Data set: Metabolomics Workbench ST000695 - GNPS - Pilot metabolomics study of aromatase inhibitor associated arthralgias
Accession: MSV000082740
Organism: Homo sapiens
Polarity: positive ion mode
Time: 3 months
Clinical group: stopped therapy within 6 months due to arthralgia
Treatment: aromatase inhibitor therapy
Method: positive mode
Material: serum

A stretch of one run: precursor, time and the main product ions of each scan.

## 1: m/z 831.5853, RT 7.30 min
VS (>50%)	773.6210
S (15-50%)	831.5887 / 184.0712
M (4-15%)	786.5972 / 772.6238 / 812.6221

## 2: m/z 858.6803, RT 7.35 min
VS (>50%)	800.6146
M (4-15%)	184.0723 / 799.5184

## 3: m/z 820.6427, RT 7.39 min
VS (>50%)	762.5988
S (15-50%)	184.0730

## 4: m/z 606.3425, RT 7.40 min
VS (>50%)	336.1818 / 279.1147 / 280.1179 / 335.1792
S (15-50%)	550.2552 / 272.2104 / 271.2065 / 223.0520 / 494.1940
M (4-15%)	604.3742 / 224.0561 / 297.1249 / 215.1435 / 298.1299 / 343.0857 / 216.1462 / 344.0910 / 241.0626 / 438.1336 / 243.1743 / 244.1774 / 213.1643

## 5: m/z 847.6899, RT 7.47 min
VS (>50%)	789.6196
M (4-15%)	184.0736 / 788.6153

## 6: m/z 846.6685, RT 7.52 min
VS (>50%)	788.6150
S (15-50%)	846.6646
M (4-15%)	184.0733

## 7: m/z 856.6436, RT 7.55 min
VS (>50%)	856.6389
S (15-50%)	798.6303
M (4-15%)	184.0727
W (<4%)	796.6356

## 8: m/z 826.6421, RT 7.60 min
VS (>50%)	184.0729
S (15-50%)	767.4955
M (4-15%)	768.5883 / 185.0760

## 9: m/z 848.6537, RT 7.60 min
VS (>50%)	848.6528
S (15-50%)	790.6201
M (4-15%)	184.0732
W (<4%)	789.6172

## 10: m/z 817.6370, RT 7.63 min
VS (>50%)	817.6393
S (15-50%)	759.5715
M (4-15%)	184.0728
W (<4%)	185.0763 / 761.5899 / 186.0775 / 758.5647

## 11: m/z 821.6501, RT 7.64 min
VS (>50%)	821.6432
S (15-50%)	762.5717 / 763.6022
M (4-15%)	638.5817
W (<4%)	184.0728

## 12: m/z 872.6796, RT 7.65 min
VS (>50%)	814.6315
S (15-50%)	872.6747
M (4-15%)	184.0729

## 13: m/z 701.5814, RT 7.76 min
VS (>50%)	701.5724
S (15-50%)	59.0625
M (4-15%)	184.0723

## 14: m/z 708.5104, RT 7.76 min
VS (>50%)	708.5138 / 663.4537
S (15-50%)	607.3905 / 667.2338 / 551.3290 / 495.2642
M (4-15%)	439.1986

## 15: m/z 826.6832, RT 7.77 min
VS (>50%)	808.6661 / 184.0731
S (15-50%)	646.6124 / 628.6025 / 767.5535
M (4-15%)	768.5787 / 185.0761 / 264.2685 / 767.4998 / 630.6135

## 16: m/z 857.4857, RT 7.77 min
VS (>50%)	799.6673
S (15-50%)	857.4835
M (4-15%)	184.0730 / 195.0364

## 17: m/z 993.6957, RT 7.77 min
VS (>50%)	799.6677
S (15-50%)	993.6945
M (4-15%)	184.0730

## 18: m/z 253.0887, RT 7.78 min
VS (>50%)	195.0365 / 116.9681
S (15-50%)	59.0633
M (4-15%)	253.0888 / 134.9795

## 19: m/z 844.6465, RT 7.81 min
VS (>50%)	786.5989
S (15-50%)	844.6482
M (4-15%)	184.0727

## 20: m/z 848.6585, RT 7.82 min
VS (>50%)	848.6501
S (15-50%)	790.6575 / 184.0734
M (4-15%)	789.6686

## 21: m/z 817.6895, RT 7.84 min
VS (>50%)	817.6876
S (15-50%)	759.5731
M (4-15%)	184.0736
W (<4%)	186.0781 / 185.0756 / 813.6929 / 799.6819 / 758.5506 / 799.6505 / 759.6508 / 813.6705

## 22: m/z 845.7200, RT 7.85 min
VS (>50%)	787.6668
S (15-50%)	184.0738
M (4-15%)	845.7190

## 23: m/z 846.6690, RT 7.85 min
VS (>50%)	788.6693
S (15-50%)	184.0735
M (4-15%)	846.6564 / 787.6654

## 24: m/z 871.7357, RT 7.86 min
VS (>50%)	813.6835
S (15-50%)	184.0739
M (4-15%)	871.7368

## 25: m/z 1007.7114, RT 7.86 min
VS (>50%)	813.6839
S (15-50%)	1007.7081
M (4-15%)	184.0733

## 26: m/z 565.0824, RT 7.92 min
VS (>50%)	371.0557
S (15-50%)	195.0383
M (4-15%)	565.0747 / 329.0074 / 310.9939

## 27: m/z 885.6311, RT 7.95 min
VS (>50%)	885.6354 / 827.6887
M (4-15%)	184.0738 / 826.6614

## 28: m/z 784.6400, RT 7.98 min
VS (>50%)	766.6551
S (15-50%)	604.6022 / 264.2691
M (4-15%)	184.0735 / 586.5909 / 622.6116

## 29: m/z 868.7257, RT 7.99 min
VS (>50%)	810.5989 / 868.7242
S (15-50%)	184.0733
M (4-15%)	812.6111 / 792.6694

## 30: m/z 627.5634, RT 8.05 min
VS (>50%)	627.5565
S (15-50%)	59.0628 / 354.2685 / 592.5300 / 577.5266 / 610.5520
M (4-15%)	339.2905 / 609.5848 / 609.6302 / 353.2635 / 195.0307 / 313.2752 / 440.3856 / 522.4517 / 327.2834
W (<4%)	577.4991 / 609.6054 / 308.2625 / 328.2830
